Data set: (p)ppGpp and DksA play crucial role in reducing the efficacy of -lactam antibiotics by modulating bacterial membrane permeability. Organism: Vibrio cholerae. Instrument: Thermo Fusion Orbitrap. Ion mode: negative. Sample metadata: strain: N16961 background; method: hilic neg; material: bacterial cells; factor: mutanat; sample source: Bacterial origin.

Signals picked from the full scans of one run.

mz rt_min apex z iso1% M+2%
113.0355 19.52 1.1e4 - - -
136.0515 19.52 1.1e4 - - -
86.0245 19.52 1.1e4 - - -
121.0405 19.52 7.6e3 - - -
134.0358 19.52 7.2e3 - - -
97.0406 19.55 1.3e4 - - -
228.0045 19.55 1.3e4 - - -
244.9612 19.55 1.0e4 - - -
156.0012 19.55 9.1e3 - - -
123.0198 19.55 6.5e3 - - -
139.0511 19.55 6.0e3 - - -
82.0296 19.55 5.4e3 - - -
309.2802 19.55 5.3e3 - - -
144.0566 19.55 5.2e3 - - -
234.1501 19.58 3.2e4 1 14 -
352.2132 19.58 3.1e4 1 29 -
224.1657 19.58 2.5e4 1 18 -
328.1687 19.58 2.5e4 - - -
222.9681 19.58 1.7e4 - - -
118.0409 19.58 1.6e4 - - -
311.2958 19.58 1.4e4 - - -
92.0252 19.58 1.3e4 - - -
221.1547 19.58 9.4e3 - - -
171.0675 19.58 8.6e3 - - -
232.9791 19.58 6.5e3 - - -
239.0598 19.58 6.2e3 - - -
235.1215 19.58 6.1e3 - - -
179.0381 19.61 3.7e4 - - -
106.0409 19.61 3.7e4 - - -
109.0406 19.61 3.6e4 - - -
91.0300 19.61 3.2e4 - - -
172.9578 19.61 3.1e4 - - -
167.9832 19.61 1.6e4 - - -
172.0628 19.61 1.2e4 - - -
337.3114 19.61 1.0e4 - - -
157.0519 19.61 9.9e3 - - -
148.0515 19.61 9.3e3 - - -
107.0249 19.61 8.8e3 - - -
122.0358 19.61 8.7e3 - - -
132.0566 19.61 8.7e3 - - -
338.8935 19.61 7.1e3 - - -
105.0456 19.61 5.4e3 - - -
467.2442 19.64 2.1e4 1 24 -
148.0259 19.64 8.8e3 - - -
120.0565 19.64 8.8e3 - - -
108.0201 19.64 7.9e3 - - -
206.1551 19.64 6.4e3 - - -
178.0621 19.64 5.9e3 - - -
168.9805 19.67 1.2e4 - - -
414.3593 19.67 1.1e4 - - -
202.9604 19.67 7.8e3 - - -
184.9943 19.67 6.2e3 - - -
344.9312 19.67 5.8e3 - - -
274.8541 19.67 5.2e3 - - -
144.0453 19.67 5.0e3 - - -
196.9943 19.70 1.6e4 - - -
406.9495 19.70 1.3e4 - - -
346.9283 19.70 1.3e4 - - -
382.8865 19.70 1.2e4 - - -
380.8894 19.70 1.2e4 - - -
125.9001 19.70 1.1e4 - - -
125.8989 19.70 7.0e3 - - -
404.9524 19.70 5.9e3 - - -
422.9612 19.70 5.7e3 - - -
416.8479 19.70 5.6e3 - - -
384.8836 19.70 5.3e3 - - -
123.9019 19.73 2.1e4 - - -
436.8706 19.73 9.0e3 - - -
194.9058 19.73 7.5e3 - - -
442.9075 19.73 6.8e3 - - -
414.8505 19.73 6.4e3 - - -
534.8481 19.73 5.2e3 - - -
270.8588 19.76 3.7e4 - - -
459.3272 19.76 2.0e4 1 30 -
136.9910 19.76 8.2e3 - - -
164.0208 19.76 8.2e3 - - -
468.8679 19.76 5.8e3 - - -
298.8806 19.76 5.5e3 - - -
432.8154 19.79 8.6e3 - - -
254.8907 19.79 7.8e3 - - -
80.9166 19.79 7.5e3 - - -
519.3484 19.79 7.2e3 - - -
396.9021 19.79 5.0e3 - - -
176.8433 19.82 1.2e4 - - -
130.0409 19.82 8.4e3 - - -
409.3116 19.82 7.0e3 - - -
426.8008 19.82 5.3e3 - - -
157.0518 19.85 6.1e3 - - -
624.7465 19.85 5.0e3 - - -
99.0062 19.88 3.2e4 - - -
136.8916 19.88 2.6e4 - - -
646.7935 19.88 6.4e3 - - -
108.0214 19.88 5.7e3 - - -
143.0210 19.88 5.3e3 - - -
116.9723 19.90 6.0e4 - - -
294.8773 19.90 6.0e3 - - -
336.8880 19.93 7.1e3 - - -
378.8856 19.93 6.1e3 - - -
74.9617 19.93 5.7e3 - - -
330.8147 19.99 1.4e4 - - -
506.8055 19.99 7.1e3 - - -
360.9324 19.99 6.2e3 - - -
238.9108 19.99 6.0e3 - - -
492.7718 20.02 7.0e3 - - -
98.9667 20.05 5.3e4 - - -
160.9493 20.05 1.9e4 - - -
180.8400 20.05 5.3e3 - - -
115.0763 20.08 4.7e4 1 10 -
236.9186 20.08 2.1e4 - - -
94.9804 20.08 2.0e4 - - -
310.8513 20.08 1.6e4 - - -
350.8697 20.08 1.4e4 - - -
392.7971 20.08 1.0e4 - - -
159.9922 20.08 6.6e3 - - -
446.7635 20.08 6.0e3 - - -
225.1861 20.08 5.9e3 - - -
604.7826 20.08 5.7e3 - - -
568.7670 20.08 5.5e3 - - -
252.8926 20.11 3.4e4 - - -
410.8262 20.11 5.8e3 - - -
590.7486 20.11 5.2e3 - - -
542.7252 20.11 5.1e3 - - -
135.8946 20.14 1.0e4 - - -
434.8648 20.14 7.8e3 - - -
336.8366 20.14 6.1e3 - - -
189.0894 20.14 5.3e3 - - -
392.8545 20.14 5.1e3 - - -
318.8644 20.17 1.2e4 - - -
256.8821 20.17 1.1e4 - - -
312.8488 20.17 8.0e3 - - -
490.7741 20.17 7.8e3 - - -
354.8412 20.17 6.0e3 - - -
444.7478 20.17 5.6e3 - - -
157.0518 20.17 5.3e3 - - -
142.9960 20.20 1.1e4 - - -
508.7458 20.20 6.0e3 - - -
296.8825 20.23 1.8e4 - - -
408.8283 20.26 1.2e4 - - -
428.7917 20.26 9.8e3 - - -
588.7513 20.26 7.2e3 - - -
522.7794 20.26 5.3e3 - - -
108.0210 20.26 5.0e3 - - -
606.7780 20.26 4.9e3 - - -
360.3121 20.29 4.9e4 1 20 -
326.8252 20.29 2.1e4 - - -
272.8562 20.29 1.9e4 - - -
346.2965 20.29 1.1e4 - - -
564.7069 20.29 6.7e3 - - -
604.7253 20.29 5.4e3 - - -
514.8186 20.29 5.0e3 - - -
220.8873 20.32 1.5e4 - - -
384.7839 20.32 1.0e4 - - -
410.7686 20.32 7.5e3 - - -
416.8413 20.32 6.8e3 - - -
446.7451 20.32 5.2e3 - - -
88.0038 20.32 5.1e3 - - -
158.9700 20.35 5.1e4 - - -
408.7710 20.35 1.3e4 - - -
134.9444 20.35 7.2e3 - - -
394.7945 20.35 5.4e3 - - -
114.9801 20.38 4.9e4 - - -
228.8481 20.38 3.1e4 - - -
272.8381 20.38 1.8e4 - - -
238.8594 20.38 9.5e3 - - -
136.9414 20.38 5.9e3 - - -
132.9000 20.38 5.6e3 - - -
424.8023 20.41 1.1e4 - - -
396.8388 20.41 6.0e3 - - -
328.8229 20.44 1.2e4 - - -
348.7863 20.44 8.0e3 - - -
524.7717 20.44 7.6e3 - - -
516.7011 20.44 7.1e3 - - -
214.8714 20.44 6.4e3 - - -
484.7011 20.47 6.6e3 - - -
544.7224 20.47 5.9e3 - - -
580.6808 20.47 5.1e3 - - -
236.8613 20.50 3.7e4 - - -
232.8374 20.50 1.3e4 - - -
426.7940 20.50 8.2e3 - - -
466.7295 20.50 6.9e3 - - -
566.7042 20.50 6.4e3 - - -
118.9181 20.50 5.3e3 - - -
158.9700 20.52 4.9e4 - - -
442.7685 20.52 1.6e4 - - -
116.9594 20.52 1.5e4 - - -
294.8200 20.52 1.0e4 - - -
108.0214 20.52 6.4e3 - - -
336.8177 20.52 5.7e3 - - -
113.0606 20.52 5.2e3 - - -
161.0454 20.52 4.9e3 - - -
115.0763 20.55 6.5e4 - - -
334.8384 20.55 1.8e4 - - -
310.7939 20.55 1.6e4 - - -
370.8150 20.55 1.5e4 - - -
230.8453 20.55 1.2e4 - - -
386.7815 20.55 8.1e3 - - -
498.7350 20.55 5.5e3 - - -
600.7015 20.55 5.4e3 - - -
372.8127 20.58 9.2e3 - - -
482.7610 20.58 8.5e3 - - -
436.7526 20.58 8.1e3 - - -
468.7923 20.58 7.3e3 - - -
468.7271 20.58 6.9e3 - - -
458.7166 20.58 6.5e3 - - -
246.8716 20.58 6.4e3 - - -
362.7368 20.58 6.0e3 - - -
344.7913 20.61 2.4e4 - - -
212.8741 20.61 1.9e4 - - -
506.7481 20.61 6.9e3 - - -
558.6906 20.61 5.1e3 - - -
312.7915 20.64 1.1e4 - - -
92.9327 20.64 6.4e3 - - -
444.7659 20.67 1.4e4 - - -
304.7782 20.67 1.3e4 - - -
402.7557 20.67 9.3e3 - - -
212.9573 20.67 8.0e3 - - -
346.7706 20.70 1.3e4 - - -
302.7807 20.73 1.5e4 - - -
161.9445 20.73 1.4e4 - - -
262.8456 20.73 1.2e4 - - -
460.7140 20.73 7.8e3 - - -
482.7037 20.73 7.1e3 - - -
384.7266 20.73 6.7e3 - - -
346.7887 20.76 2.3e4 - - -
328.8174 20.76 1.7e4 - - -
460.6566 20.76 7.2e3 - - -
484.7585 20.76 6.6e3 - - -
542.6598 20.76 6.2e3 - - -
298.8618 20.76 5.3e3 - - -
119.0249 20.76 5.1e3 - - -
404.7471 20.79 1.0e4 - - -
288.8041 20.79 8.0e3 - - -
434.7553 20.79 6.6e3 - - -
372.7943 20.79 6.2e3 - - -
476.6880 20.79 6.1e3 - - -
558.6336 20.79 6.1e3 - - -
286.8068 20.82 1.2e4 - - -
348.7679 20.82 9.4e3 - - -
378.7110 20.82 7.7e3 - - -
360.7394 20.82 6.0e3 - - -
386.7241 20.82 5.7e3 - - -
418.7814 20.82 5.4e3 - - -
85.0293 20.82 5.2e3 - - -
110.0358 20.82 5.2e3 - - -
136.9225 20.85 1.4e4 - - -
169.8771 20.85 9.7e3 - - -
117.9546 20.85 8.9e3 - - -
246.8142 20.88 4.1e4 - - -
134.9255 20.88 3.5e4 - - -
248.8114 20.88 2.9e4 - - -
306.7754 20.88 5.1e3 - - -
376.7134 20.91 8.3e3 - - -
420.7787 20.91 7.3e3 - - -
496.6334 20.91 7.2e3 - - -
108.0214 20.91 5.5e3 - - -
444.6826 20.91 5.4e3 - - -
159.9652 20.94 2.0e4 - - -
250.8090 20.94 9.9e3 - - -
502.7244 20.94 8.0e3 - - -
520.6779 20.94 6.2e3 - - -
133.0141 20.94 5.4e3 - - -
582.6784 20.94 5.2e3 - - -
135.9208 20.97 4.9e4 - - -
90.9357 20.97 2.2e4 - - -
420.7213 20.97 1.7e4 - - -
322.8015 20.97 9.0e3 - - -
326.1109 20.97 5.2e3 - - -
230.8403 21.03 2.1e4 - - -
452.6440 21.03 7.1e3 - - -
474.6905 21.03 6.9e3 - - -
306.7702 21.06 1.5e4 - - -
418.7240 21.06 1.4e4 - - -
400.7579 21.06 1.1e4 - - -
518.6984 21.06 1.1e4 - - -
274.8355 21.06 8.1e3 - - -
492.6567 21.06 7.0e3 - - -
500.7295 21.06 5.7e3 - - -
308.7675 21.09 8.5e3 - - -
108.0214 21.09 6.5e3 - - -
414.8505 21.09 5.6e3 - - -
134.8945 21.12 5.0e4 - - -
494.6539 21.12 1.1e4 - - -
478.6798 21.12 7.8e3 - - -
436.6695 21.12 6.0e3 - - -
498.6489 21.12 5.3e3 - - -
304.7730 21.15 1.5e4 - - -
438.7500 21.15 4.9e3 - - -
534.6463 21.18 6.2e3 - - -
340.7729 21.20 6.7e3 - - -
576.6580 21.20 5.7e3 - - -
85.0293 21.20 5.5e3 - - -
101.0606 21.23 6.3e4 - - -
394.6794 21.23 1.2e4 - - -
474.6040 21.23 8.2e3 - - -
215.0328 21.23 8.2e3 - - -
592.6312 21.23 5.8e3 - - -
542.5448 21.23 5.7e3 - - -
550.6190 21.23 5.2e3 - - -
324.7415 21.26 1.5e4 - - -
554.6102 21.26 7.7e3 - - -
572.5815 21.26 5.7e3 - - -
418.3259 21.26 5.3e3 - - -
510.6018 21.26 5.3e3 - - -
422.7188 21.29 8.8e3 - - -
322.7441 21.32 3.3e4 - - -
320.7469 21.32 2.7e4 - - -
496.6513 21.32 8.7e3 - - -
402.7495 21.32 7.7e3 - - -
480.6772 21.32 7.0e3 - - -
224.8242 21.35 9.5e3 - - -
400.6715 21.35 5.1e3 - - -
134.8945 21.38 3.6e4 - - -
570.5839 21.38 7.8e3 - - -
548.5368 21.38 7.4e3 - - -
470.6668 21.38 7.1e3 - - -
382.7001 21.38 6.6e3 - - -
378.7053 21.38 5.7e3 - - -
320.8043 21.41 6.9e3 - - -
136.9967 21.44 6.0e3 - - -
380.7026 21.47 1.1e4 - - -
518.6151 21.47 5.4e3 - - -
101.9807 21.47 5.4e3 - - -
88.0038 21.47 5.4e3 - - -
396.6767 21.50 1.9e4 - - -
169.8771 21.50 7.4e3 - - -
102.0640 21.50 5.3e3 - - -
470.6093 21.53 1.8e4 - - -
225.1861 21.53 4.9e3 - - -
398.6741 21.56 1.2e4 - - -
256.8431 21.56 7.7e3 - - -
376.6842 21.56 7.3e3 - - -
466.5911 21.56 6.9e3 - - -
646.4966 21.56 6.7e3 - - -
143.9154 21.56 5.6e3 - - -
552.6132 21.59 8.0e3 - - -
80.9166 21.59 6.0e3 - - -
566.5899 21.59 5.5e3 - - -
534.5893 21.59 5.0e3 - - -
136.9910 21.59 5.0e3 - - -
452.6376 21.59 4.9e3 - - -
544.5995 21.62 6.3e3 - - -
311.2957 21.62 5.1e3 - - -
298.1565 21.62 4.9e3 - - -
472.6066 21.68 1.5e4 - - -
280.8876 21.68 9.6e3 - - -
630.5224 21.68 6.6e3 - - -
435.2697 21.68 5.1e3 - - -
668.4781 21.68 5.0e3 - - -
127.0011 21.71 5.6e4 - - -
394.7369 21.71 5.6e3 - - -
546.5971 21.71 5.5e3 - - -
135.9208 21.74 6.5e4 - - -
128.9594 21.74 3.6e4 - - -
296.9188 21.74 6.4e3 - - -
127.0763 21.74 5.5e3 - - -
674.4391 21.74 5.2e3 - - -
530.5652 21.77 8.3e3 - - -
664.4557 21.77 5.6e3 - - -
285.2712 21.77 5.3e3 - - -
450.6171 21.80 6.5e3 - - -
201.8020 21.83 1.2e4 - - -
568.5865 21.83 9.0e3 - - -
474.2218 21.83 5.7e3 - - -
206.8790 21.83 5.3e3 - - -
387.2757 21.85 5.4e3 - - -
398.7314 21.85 5.2e3 - - -
468.6120 21.88 1.2e4 - - -
354.8202 21.88 7.3e3 - - -
135.9208 21.91 6.3e4 - - -
154.9472 21.91 5.5e3 - - -
532.5628 21.91 5.4e3 - - -
156.0012 21.91 4.9e3 - - -
199.8050 21.94 5.0e4 - - -
118.9306 21.94 4.6e4 - - -
538.5258 21.94 1.2e4 - - -
85.9994 21.94 5.1e3 - - -
540.5229 21.97 6.9e3 - - -
658.4663 21.97 6.8e3 - - -
154.0369 21.97 6.0e3 - - -
826.2975 21.97 5.7e3 - - -
194.9058 22.00 5.1e3 - - -
80.9166 22.00 5.0e3 - - -
128.9594 22.03 4.6e4 - - -
752.3639 22.03 6.2e3 - - -
698.3992 22.03 5.6e3 - - -
127.0011 22.12 5.7e4 - - -
206.1632 22.12 5.0e3 - - -
128.9594 22.15 5.2e4 - - -
394.6500 22.15 6.4e3 - - -
193.8156 22.15 6.3e3 - - -
118.9306 22.18 5.8e4 - - -
622.4692 22.18 6.9e3 - - -
124.0014 22.21 5.4e3 - - -
156.0012 22.27 5.4e3 - - -
332.7731 22.27 5.2e3 - - -
682.4254 22.30 8.1e3 - - -
641.4672 22.30 5.1e3 - - -
362.8202 22.30 5.0e3 - - -
770.3345 22.33 5.8e3 - - -
97.0405 22.33 5.1e3 - - -
169.8770 22.36 6.7e3 - - -
135.9208 22.39 6.0e4 - - -
125.9287 22.39 5.3e3 - - -
598.4808 22.42 6.2e3 - - -
136.0402 22.45 5.6e3 - - -
468.2476 22.59 5.5e3 - - -
370.8515 22.59 5.4e3 - - -
748.3420 22.62 5.6e3 - - -
270.7906 22.71 5.7e3 - - -
298.7521 22.71 5.0e3 - - -
524.5493 22.74 6.9e3 - - -
574.5922 22.74 5.0e3 - - -
